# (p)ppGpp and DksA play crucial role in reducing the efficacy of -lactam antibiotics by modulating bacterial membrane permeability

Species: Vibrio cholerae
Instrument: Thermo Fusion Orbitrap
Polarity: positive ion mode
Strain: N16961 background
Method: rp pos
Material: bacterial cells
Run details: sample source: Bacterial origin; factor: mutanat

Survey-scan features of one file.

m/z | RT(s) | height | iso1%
177.127 | 561 | 1.8e4 | -
237.146 | 561 | 1.4e4 | -
120.981 | 561 | 1.0e4 | -
147.120 | 561 | 8.6e3 | -
307.191 | 561 | 7.9e3 | -
359.211 | 561 | 7.6e3 | -
225.149 | 565 | 2.6e4 | -
316.285 | 566 | 3.8e4 | -
446.232 | 566 | 3.7e4 | -
507.202 | 566 | 3.5e4 | -
488.359 | 566 | 2.2e4 | -
396.139 | 566 | 2.1e4 | -
464.332 | 568 | 2.1e4 | -
400.361 | 568 | 1.9e4 | -
451.328 | 568 | 1.8e4 | -
393.190 | 568 | 1.5e4 | -
277.265 | 568 | 1.1e4 | -
173.154 | 570 | 3.0e4 | -
87.044 | 570 | 2.0e4 | -
510.337 | 570 | 1.5e4 | -
341.316 | 572 | 2.2e4 | -
257.115 | 572 | 1.8e4 | -
235.133 | 572 | 1.6e4 | -
203.107 | 572 | 1.3e4 | -
165.127 | 572 | 1.3e4 | -
313.199 | 572 | 8.2e3 | -
321.131 | 573 | 2.7e4 | -
175.112 | 573 | 2.2e4 | -
277.141 | 573 | 1.4e4 | -
303.289 | 573 | 1.2e4 | -
501.376 | 573 | 8.9e3 | -
217.122 | 575 | 4.0e4 | -
201.125 | 575 | 3.8e4 | -
325.271 | 575 | 2.4e4 | -
194.118 | 575 | 1.2e4 | -
457.350 | 575 | 1.2e4 | -
277.072 | 575 | 1.0e4 | -
448.117 | 575 | 8.4e3 | -
271.130 | 577 | 3.9e4 | -
267.157 | 577 | 3.9e4 | -
293.136 | 577 | 1.3e4 | -
193.122 | 577 | 1.2e4 | -
205.122 | 577 | 1.2e4 | -
249.149 | 577 | 1.1e4 | -
339.289 | 577 | 1.1e4 | -
273.206 | 577 | 1.0e4 | -
259.130 | 577 | 1.0e4 | -
540.447 | 577 | 9.8e3 | -
394.301 | 577 | 8.3e3 | -
195.088 | 577 | 8.2e3 | -
249.146 | 579 | 3.7e4 | -
379.282 | 579 | 1.9e4 | -
80.948 | 579 | 1.2e4 | -
269.211 | 579 | 8.5e3 | -
214.113 | 581 | 1.2e4 | -
202.033 | 581 | 1.0e4 | -
239.125 | 581 | 9.6e3 | -
251.161 | 582 | 1.4e4 | -
221.117 | 582 | 1.4e4 | -
207.137 | 582 | 1.3e4 | -
162.974 | 582 | 9.8e3 | -
365.105 | 582 | 9.6e3 | -
197.018 | 582 | 8.4e3 | -
208.154 | 582 | 6.6e3 | -
452.277 | 584 | 3.9e4 | -
478.368 | 584 | 2.5e4 | 39
189.127 | 584 | 1.3e4 | -
474.260 | 584 | 8.2e3 | -
120.981 | 584 | 7.9e3 | -
242.248 | 586 | 3.9e4 | -
237.146 | 586 | 3.9e4 | -
763.449 | 586 | 1.8e4 | -
678.470 | 586 | 8.8e3 | -
341.266 | 586 | 8.7e3 | -
429.358 | 588 | 2.9e4 | -
371.163 | 588 | 2.1e4 | -
168.980 | 588 | 1.7e4 | -
140.032 | 588 | 1.1e4 | -
823.424 | 588 | 1.1e4 | -
257.136 | 588 | 9.7e3 | -
792.484 | 588 | 9.6e3 | -
740.453 | 588 | 7.6e3 | -
255.059 | 589 | 2.5e4 | -
394.261 | 589 | 2.2e4 | -
446.384 | 589 | 2.0e4 | -
314.305 | 589 | 1.9e4 | -
187.112 | 589 | 1.5e4 | -
850.443 | 589 | 1.5e4 | -
237.185 | 589 | 1.4e4 | -
141.164 | 589 | 1.1e4 | -
131.961 | 589 | 8.6e3 | -
164.105 | 589 | 7.2e3 | -
253.141 | 591 | 2.7e4 | -
454.293 | 591 | 2.1e4 | -
347.184 | 591 | 1.3e4 | -
223.206 | 591 | 1.1e4 | -
233.077 | 591 | 8.7e3 | -
479.836 | 593 | 1.7e4 | -
482.314 | 593 | 1.2e4 | -
441.298 | 595 | 4.0e4 | 27
284.228 | 595 | 3.8e4 | -
150.113 | 595 | 3.6e4 | -
775.421 | 595 | 3.1e4 | -
367.209 | 595 | 2.9e4 | -
505.254 | 595 | 2.7e4 | -
457.823 | 595 | 2.6e4 | -
791.480 | 595 | 2.4e4 | -
739.450 | 595 | 2.3e4 | -
435.810 | 595 | 1.9e4 | -
716.456 | 595 | 1.9e4 | -
438.288 | 595 | 1.9e4 | -
738.505 | 595 | 1.6e4 | -
710.497 | 595 | 1.5e4 | -
337.075 | 595 | 1.5e4 | -
307.191 | 595 | 1.3e4 | -
695.463 | 595 | 1.3e4 | -
267.033 | 595 | 1.3e4 | -
789.476 | 595 | 1.3e4 | -
757.432 | 595 | 1.2e4 | -
694.474 | 595 | 1.1e4 | -
120.020 | 595 | 8.1e3 | -
801.436 | 595 | 8.0e3 | -
684.457 | 595 | 7.8e3 | -
371.327 | 597 | 4.0e4 | -
483.272 | 597 | 2.8e4 | -
804.604 | 597 | 2.0e4 | -
732.455 | 597 | 1.6e4 | -
485.287 | 597 | 1.5e4 | -
272.295 | 597 | 1.4e4 | -
256.160 | 597 | 1.2e4 | -
785.463 | 597 | 1.2e4 | -
724.511 | 597 | 1.0e4 | -
291.195 | 598 | 3.6e4 | -
325.271 | 598 | 3.4e4 | -
303.289 | 598 | 2.5e4 | -
413.266 | 598 | 2.4e4 | -
209.154 | 598 | 2.3e4 | -
331.188 | 598 | 2.3e4 | -
289.141 | 598 | 2.3e4 | -
699.525 | 598 | 2.1e4 | -
413.797 | 598 | 2.0e4 | -
335.219 | 598 | 2.0e4 | -
320.316 | 598 | 2.0e4 | -
308.295 | 598 | 1.4e4 | -
617.933 | 598 | 1.1e4 | -
774.528 | 598 | 1.1e4 | -
199.094 | 598 | 1.1e4 | -
655.499 | 600 | 3.4e4 | -
921.508 | 600 | 1.8e4 | -
776.424 | 600 | 1.6e4 | 52
247.169 | 600 | 1.6e4 | -
595.920 | 600 | 1.4e4 | 66
120.981 | 600 | 8.3e3 | -
221.190 | 600 | 8.1e3 | -
347.316 | 602 | 3.8e4 | -
364.342 | 602 | 3.6e4 | -
257.151 | 602 | 3.5e4 | -
734.471 | 602 | 2.7e4 | -
221.117 | 602 | 2.7e4 | -
213.185 | 602 | 2.5e4 | -
693.470 | 602 | 2.3e4 | -
376.306 | 602 | 2.2e4 | -
227.201 | 602 | 1.6e4 | -
253.179 | 602 | 1.6e4 | -
507.269 | 602 | 1.2e4 | -
94.065 | 602 | 1.1e4 | -
767.471 | 602 | 9.9e3 | -
105.040 | 602 | 8.0e3 | -
577.520 | 604 | 3.7e4 | -
300.290 | 604 | 3.5e4 | -
272.258 | 604 | 3.1e4 | -
797.531 | 604 | 2.2e4 | -
522.460 | 604 | 2.1e4 | -
312.197 | 604 | 1.3e4 | -
425.288 | 604 | 1.1e4 | -
371.709 | 604 | 7.7e3 | -
715.452 | 605 | 3.5e4 | -
267.157 | 605 | 3.3e4 | -
275.201 | 605 | 2.0e4 | -
339.250 | 605 | 1.9e4 | -
343.188 | 605 | 9.9e3 | -
392.288 | 605 | 8.5e3 | -
303.196 | 605 | 8.1e3 | -
163.112 | 607 | 3.7e4 | -
360.324 | 607 | 2.8e4 | -
237.185 | 607 | 2.5e4 | -
771.515 | 607 | 2.5e4 | 54
233.154 | 607 | 2.2e4 | -
279.232 | 607 | 1.9e4 | -
573.907 | 607 | 1.9e4 | 61
689.437 | 607 | 1.5e4 | -
576.384 | 607 | 1.4e4 | -
272.204 | 607 | 1.4e4 | -
554.372 | 607 | 1.4e4 | -
317.211 | 607 | 1.4e4 | -
665.532 | 607 | 1.3e4 | -
259.206 | 607 | 1.3e4 | -
762.503 | 607 | 9.9e3 | -
367.246 | 607 | 9.1e3 | -
656.427 | 607 | 8.8e3 | -
